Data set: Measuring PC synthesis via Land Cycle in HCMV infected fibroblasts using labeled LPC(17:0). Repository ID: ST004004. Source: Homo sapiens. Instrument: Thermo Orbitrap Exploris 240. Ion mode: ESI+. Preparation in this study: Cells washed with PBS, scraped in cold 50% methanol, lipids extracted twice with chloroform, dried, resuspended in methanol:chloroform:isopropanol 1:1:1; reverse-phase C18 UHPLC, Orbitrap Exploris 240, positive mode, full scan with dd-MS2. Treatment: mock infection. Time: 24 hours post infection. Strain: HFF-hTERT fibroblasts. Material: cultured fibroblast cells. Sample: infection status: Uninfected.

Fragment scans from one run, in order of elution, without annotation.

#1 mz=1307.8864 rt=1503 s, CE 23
+++ (20-100%): m/z 190.0302 / 251.8508 / 370.8225 / 471.0297 / 504.1088

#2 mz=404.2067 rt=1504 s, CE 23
+++ (20-100%): m/z 53.5486 / 61.5193 / 77.2896 / 85.8146 / 91.3583 / 97.7577 / 161.4842 / 251.4627 / 271.2654

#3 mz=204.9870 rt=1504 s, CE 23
+++ (20-100%): m/z 204.9869
++ (5-20%): m/z 88.9783 / 135.8962 / 159.1314

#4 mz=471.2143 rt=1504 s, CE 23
+++ (20-100%): m/z 471.2151
++ (5-20%): m/z 63.8884 / 79.0715 / 157.1553 / 228.9299

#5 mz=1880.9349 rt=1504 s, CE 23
+++ (20-100%): m/z 151.7854 / 152.5066 / 202.0888 / 217.8143 / 255.3933 / 474.4598 / 499.9376 / 511.3841 / 558.4288 / 1216.1045 / 1355.1414 / 1411.2681 / 1726.7076

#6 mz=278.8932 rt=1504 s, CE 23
+++ (20-100%): m/z 88.9787 / 92.0336 / 127.1249 / 188.2258 / 260.7896

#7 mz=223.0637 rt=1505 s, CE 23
+++ (20-100%): m/z 223.0635
++ (5-20%): m/z 68.0064 / 101.9600 / 206.0981

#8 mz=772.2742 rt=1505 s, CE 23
+++ (20-100%): m/z 198.8701 / 373.1739 / 452.9659 / 595.1216 / 674.2277

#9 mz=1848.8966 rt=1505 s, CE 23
+++ (20-100%): m/z 161.2114 / 270.4677 / 304.9300 / 513.7475 / 666.7985 / 739.3987 / 1198.7040

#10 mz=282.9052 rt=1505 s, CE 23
+++ (20-100%): m/z 105.9245 / 110.0234 / 147.9027 / 201.2138

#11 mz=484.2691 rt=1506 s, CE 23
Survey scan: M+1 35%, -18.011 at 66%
+++ (20-100%): m/z 139.0480 / 165.1103 / 262.2351 / 484.2758

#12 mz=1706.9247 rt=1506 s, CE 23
+++ (20-100%): m/z 178.3499 / 202.0887 / 212.5499 / 687.8213 / 932.8259 / 1160.7058 / 1170.3812 / 1541.0360 / 1673.0597
